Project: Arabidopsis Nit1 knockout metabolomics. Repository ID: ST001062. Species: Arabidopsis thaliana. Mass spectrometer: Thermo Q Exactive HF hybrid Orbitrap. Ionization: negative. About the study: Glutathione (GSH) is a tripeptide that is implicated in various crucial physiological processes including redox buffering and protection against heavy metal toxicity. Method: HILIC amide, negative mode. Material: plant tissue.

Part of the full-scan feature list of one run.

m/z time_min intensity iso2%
115.920 3.47 6.7e5 -
451.071 3.48 8.0e5 -
62.561 3.48 3.8e5 -
62.587 3.49 2.2e6 -
247.948 3.50 3.7e6 -
223.036 3.50 1.0e6 -
61.579 3.51 7.1e5 -
303.887 3.54 2.7e6 -
269.907 3.54 1.9e6 -
282.903 3.54 1.3e6 -
116.927 3.54 1.1e6 -
162.913 3.54 1.0e6 -
464.178 3.54 9.2e5 -
422.131 3.54 9.0e5 -
397.146 3.54 7.9e5 -
276.868 3.54 4.2e5 -
247.892 3.54 3.9e5 -
159.918 3.54 3.5e5 -
61.590 3.54 3.2e5 -
61.395 3.58 2.2e6 -
128.034 3.58 4.9e6 -
256.046 3.58 2.0e6 -
607.168 3.58 3.2e5 -
309.101 3.59 4.7e6 -
305.070 3.59 4.7e6 -
245.895 3.59 4.6e6 -
281.070 3.59 4.5e6 -
200.020 3.59 3.2e6 -
164.985 3.59 3.0e6 -
295.086 3.59 2.6e6 -
265.896 3.59 2.4e6 -
815.500 3.59 1.7e6 -
252.088 3.59 1.6e6 -
289.020 3.59 1.5e6 -
145.013 3.59 1.4e6 -
76.771 3.59 1.0e6 -
138.019 3.59 7.7e5 -
157.013 3.59 6.1e5 -
520.186 3.59 5.7e5 -
96.959 3.59 3.9e5 -
270.048 3.59 3.5e5 -
280.046 3.59 3.4e5 -
183.029 3.59 3.3e5 -
263.016 3.60 1.7e6 -
87.008 3.60 9.6e5 -
741.472 3.60 6.8e5 -
100.932 3.60 1.5e6 -
115.003 3.60 1.2e6 -
134.894 3.60 1.0e6 -
224.827 3.60 8.6e5 -
222.830 3.60 8.4e5 -
254.948 3.60 4.5e5 -
258.043 3.60 4.0e5 -
509.170 3.60 3.9e5 -
136.891 3.60 3.8e5 -
133.065 3.60 3.5e5 -
322.042 3.60 3.5e5 -
214.880 3.61 2.3e6 -
385.089 3.61 2.1e6 -
132.867 3.61 6.5e5 -
218.103 3.61 5.7e5 -
168.886 3.61 3.6e5 -
422.131 3.61 3.0e5 -
216.876 3.62 7.0e5 -
100.932 3.63 1.7e6 -
144.922 3.64 5.0e5 -
134.894 3.64 7.0e5 -
221.045 3.65 3.4e6 2
197.807 3.65 3.0e6 -
322.093 3.65 2.8e6 -
195.810 3.65 2.5e6 -
61.978 3.65 7.9e5 -
61.996 3.65 5.7e5 -
636.134 3.66 5.2e5 12
385.114 3.67 9.5e5 -
129.018 3.67 8.0e5 -
152.034 3.67 7.8e5 -
99.008 3.67 4.7e5 -
198.021 3.67 3.4e5 -
203.997 3.67 8.4e5 -
132.867 3.67 7.0e5 -
187.041 3.67 4.4e5 -
399.094 3.72 2.7e6 4
433.209 3.72 1.3e6 -
129.018 3.72 1.1e6 -
106.980 3.72 9.1e5 -
389.065 3.72 4.2e5 26
100.933 3.73 1.5e6 -
191.034 3.73 5.7e5 -
304.022 3.73 4.3e5 -
115.020 3.73 3.8e5 -
142.998 3.74 1.3e6 -
128.009 3.75 1.3e6 -
280.046 3.75 3.6e6 2
122.975 3.75 2.0e6 -
192.033 3.75 1.9e6 4
61.978 3.75 4.5e5 -
605.240 3.75 4.3e5 -
439.095 3.75 3.4e5 -
100.003 3.76 3.0e6 -
99.008 3.76 7.0e5 -
461.077 3.76 3.8e5 -
343.042 3.76 3.2e5 -
72.992 3.77 4.4e6 -
243.968 3.77 4.7e5 -
128.009 3.78 1.3e6 -
159.029 3.78 1.0e6 -
388.035 3.78 5.9e5 -
161.081 3.78 5.4e5 -
349.015 3.78 3.3e5 -
91.002 3.80 1.8e6 -
129.018 3.80 1.2e6 -
99.008 3.80 8.4e5 -
134.894 3.80 6.3e5 -
493.103 3.80 3.1e5 -
377.109 3.81 2.4e6 -
142.998 3.81 1.7e6 -
100.932 3.81 1.7e6 -
344.099 3.81 1.4e6 -
405.141 3.81 8.6e5 -
299.008 3.81 8.2e5 -
224.056 3.81 3.9e5 -
308.008 3.81 3.2e5 -
107.979 3.81 3.2e5 -
331.104 3.81 3.1e5 -
100.003 3.86 2.8e6 -
108.975 3.86 1.7e6 -
129.018 3.86 1.3e6 -
122.024 3.86 4.9e5 -
252.925 3.86 4.8e5 -
493.175 3.86 4.9e6 3
236.951 3.86 1.2e6 -
128.931 3.86 3.6e5 -
431.193 3.87 4.8e6 -
118.022 3.87 1.1e6 -
509.170 3.87 6.1e5 -
309.119 3.87 5.4e5 -
129.018 3.88 1.2e6 -
495.155 3.88 6.3e5 -
191.958 3.88 6.2e5 -
122.024 3.89 6.3e5 -
73.028 3.90 4.3e6 -
421.164 3.93 9.1e5 -
128.931 3.94 8.7e5 -
216.944 3.94 8.2e5 -
279.858 3.94 7.3e5 -
503.214 3.94 4.8e5 -
149.045 3.94 4.2e5 -
132.867 3.95 1.1e6 -
273.002 3.95 3.3e5 -
100.003 3.96 2.9e6 -
213.078 3.96 3.4e5 -
201.996 3.97 4.7e5 -
100.003 3.98 2.7e6 -
309.047 3.98 6.9e5 -
240.036 3.98 5.4e5 -
217.071 3.98 4.7e5 -
394.099 3.99 9.7e5 -
277.861 3.99 7.8e5 -
257.028 3.99 6.3e5 -
464.178 3.99 5.1e5 -
213.017 3.99 5.0e5 -
367.080 3.99 4.9e5 -
226.108 3.99 4.7e5 -
113.023 3.99 3.1e5 -
253.093 3.99 3.1e6 3
146.965 3.99 1.0e6 -
364.089 3.99 8.6e5 -
231.932 3.99 6.6e5 -
450.162 3.99 6.6e5 -
189.076 3.99 6.5e5 -
173.045 3.99 5.0e5 -
378.113 3.99 3.8e5 -
167.045 4.00 7.5e5 -
100.932 4.02 1.3e6 -
171.029 4.03 4.1e5 -
100.933 4.05 1.2e6 -
129.018 4.05 1.0e6 -
135.065 4.05 5.4e5 -
181.071 4.06 3.3e6 1
106.980 4.06 7.6e5 -
385.089 4.07 9.7e5 -
322.093 4.08 2.9e6 3
111.008 4.10 3.9e5 -
347.099 4.12 3.0e6 -
352.104 4.12 4.1e5 -
272.078 4.12 4.0e5 -
335.073 4.12 3.2e5 -
377.101 4.13 4.8e6 29
404.120 4.13 3.5e6 4
147.065 4.13 3.4e6 -
287.041 4.13 2.0e6 -
187.860 4.13 1.6e6 -
189.857 4.13 9.8e5 -
337.070 4.13 5.0e5 -
350.037 4.13 4.7e5 -
431.157 4.13 4.4e5 -
186.113 4.13 3.8e5 -
96.782 4.13 3.4e5 -
133.050 4.14 1.2e6 -
85.028 4.15 5.5e5 -
179.070 4.15 3.3e5 -
103.002 4.16 4.0e6 -
162.838 4.16 6.3e5 -
253.039 4.16 6.0e5 -
424.147 4.16 5.0e5 -
243.051 4.16 4.8e5 -
209.066 4.16 4.3e5 -
423.161 4.16 3.6e5 -
397.127 4.16 3.1e5 -
417.141 4.17 3.5e6 4
160.841 4.17 7.1e5 -
351.862 4.17 4.7e5 -
357.120 4.17 3.9e5 -
315.885 4.17 3.3e5 -
353.859 4.17 4.2e5 -
147.065 4.18 2.7e6 -
91.002 4.18 1.9e6 -
83.013 4.19 1.1e6 -
189.076 4.19 7.3e5 -
263.060 4.19 3.1e5 -
89.023 4.21 3.1e6 -
100.932 4.21 1.1e6 -
130.022 4.21 1.0e6 -
100.003 4.23 3.0e6 -
147.065 4.23 2.3e6 -
140.985 4.23 1.1e6 -
211.028 4.23 4.1e5 -
292.031 4.23 2.3e6 -
217.071 4.23 2.3e6 -
361.151 4.23 2.2e6 -
339.093 4.23 1.5e6 -
469.081 4.23 1.4e6 -
106.980 4.23 1.1e6 -
421.164 4.23 9.9e5 -
134.864 4.23 9.2e5 -
458.153 4.23 6.4e5 -
63.503 4.23 5.9e5 -
281.070 4.23 5.4e5 -
263.041 4.23 4.8e5 -
124.970 4.23 4.5e5 -
101.060 4.23 4.3e5 -
94.980 4.23 4.3e5 -
353.088 4.23 4.2e5 -
421.128 4.23 3.2e5 -
385.151 4.24 1.6e6 -
309.047 4.24 8.5e5 -
351.057 4.24 4.5e5 -
159.029 4.25 1.3e6 -
281.052 4.25 1.2e6 -
256.020 4.25 1.2e6 -
154.998 4.25 3.4e5 -
199.097 4.25 3.1e5 -
305.115 4.25 4.0e5 -
136.862 4.25 3.9e5 -
409.099 4.25 3.7e5 -
383.047 4.26 4.0e6 3
72.992 4.26 1.9e6 -
132.867 4.26 1.7e6 -
115.002 4.26 1.6e6 -
177.040 4.26 1.6e6 -
140.009 4.26 1.3e6 -
275.041 4.26 8.7e5 -
309.102 4.26 5.9e5 -
297.098 4.26 5.2e5 -
362.154 4.26 4.1e5 -
299.008 4.26 4.0e5 -
377.054 4.26 3.6e5 -
130.998 4.26 3.6e5 -
68.997 4.26 3.5e5 -
400.945 4.26 3.5e5 -
290.945 4.26 3.1e5 -
321.100 4.26 3.1e5 -
228.051 4.27 3.6e6 -
83.013 4.27 3.3e6 -
147.029 4.27 2.2e6 -
223.046 4.27 2.1e6 -
208.985 4.27 2.0e6 -
101.023 4.27 2.0e6 -
391.033 4.27 2.0e6 -
315.003 4.27 9.3e5 -
287.005 4.27 9.0e5 -
210.983 4.27 7.7e5 -
127.003 4.27 6.1e5 -
390.037 4.27 5.4e5 -
116.927 4.27 5.4e5 -
155.009 4.27 5.0e5 -
559.204 4.27 4.9e5 -
86.756 4.27 4.5e5 -
67.018 4.27 3.9e5 -
63.505 4.27 3.2e5 -
100.932 4.27 1.2e6 -
87.007 4.27 1.1e6 -
124.987 4.27 9.8e5 -
397.078 4.27 5.5e5 -
80.915 4.27 5.5e5 -
179.038 4.27 3.5e5 -
105.007 4.27 3.3e5 -
817.515 4.28 5.6e5 -
837.484 4.28 3.1e5 -
78.917 4.29 1.7e6 -
248.023 4.29 1.1e6 -
815.500 4.29 9.1e5 -
120.995 4.29 5.7e5 -
83.013 4.30 2.8e6 -
173.081 4.30 3.8e5 -
89.023 4.30 2.0e6 -
259.119 4.30 1.0e6 -
91.002 4.32 1.9e6 -
68.236 4.33 4.2e5 -
467.112 4.33 4.1e5 -
80.915 4.34 5.0e6 -
78.918 4.34 4.6e6 -
224.763 4.34 6.8e5 -
325.078 4.34 5.0e5 -
335.062 4.34 4.5e5 -
220.767 4.34 4.4e5 -
67.736 4.34 3.8e5 -
465.113 4.34 3.4e5 -
294.689 4.34 3.4e5 -
421.051 4.34 2.1e6 91
222.765 4.34 9.2e5 -
143.034 4.34 8.4e5 -
290.955 4.34 4.6e5 -
288.957 4.34 4.5e5 -
395.976 4.34 3.6e5 -
467.075 4.34 3.5e5 -
296.687 4.34 3.2e5 -
135.044 4.35 9.5e5 -
378.105 4.35 3.6e5 -
404.120 4.36 9.5e5 -
178.815 4.36 8.0e5 -
117.018 4.37 2.9e6 -
147.065 4.37 2.4e6 -
100.003 4.37 2.1e6 -
124.987 4.37 6.6e5 -
399.057 4.37 4.8e5 -
180.812 4.37 4.1e5 -
206.789 4.37 4.0e5 -
399.094 4.37 3.7e5 -
465.077 4.37 3.5e5 -
599.245 4.37 3.4e5 -
393.978 4.37 3.4e5 -
417.141 4.37 4.3e6 4
89.023 4.37 2.4e6 -
547.146 4.37 1.3e6 -
176.817 4.37 5.8e5 -
256.046 4.37 5.4e5 -
297.101 4.37 4.6e5 -
119.049 4.37 4.2e5 -
161.008 4.37 3.2e5 -
134.046 4.39 3.0e6 -
345.119 4.39 1.4e6 -
132.867 4.40 9.8e5 -
338.089 4.41 3.1e5 -
319.130 4.42 3.3e5 -
309.119 4.42 3.1e5 -
91.002 4.45 1.9e6 -
100.932 4.45 7.2e5 -
163.060 4.45 6.2e5 -
147.065 4.47 2.2e6 -
209.066 4.47 1.2e6 -
521.203 4.47 1.1e6 4
567.209 4.47 4.0e5 -
584.199 4.47 3.7e5 -
100.003 4.48 1.6e6 -
351.862 4.48 4.9e5 -
444.137 4.49 2.0e6 8
309.083 4.49 1.4e6 -
160.841 4.49 6.6e5 -
353.859 4.49 4.3e5 -
315.885 4.49 3.7e5 -
349.151 4.49 3.3e5 -
197.807 4.49 8.6e5 -
195.810 4.49 6.6e5 -
162.838 4.49 6.5e5 -
199.805 4.49 3.9e5 -
117.018 4.50 1.4e6 -
142.050 4.51 1.3e6 -
160.061 4.52 1.7e6 -
98.024 4.52 3.0e5 -
299.077 4.54 3.2e5 -
565.194 4.55 4.9e5 -
190.928 4.55 3.1e5 -
91.002 4.55 2.0e6 -
89.023 4.55 1.7e6 -
111.008 4.58 2.7e6 -
323.098 4.58 1.3e6 3
146.965 4.58 6.0e5 -
187.860 4.61 9.2e5 -
189.857 4.61 6.1e5 -
211.028 4.61 5.4e5 -
214.880 4.61 5.4e5 -
311.135 4.62 3.6e6 3
137.023 4.62 3.6e5 -
167.055 4.63 2.6e6 -
338.088 4.63 3.5e5 -
357.119 4.63 3.4e5 -
322.093 4.63 8.7e5 -
85.028 4.64 3.4e6 -
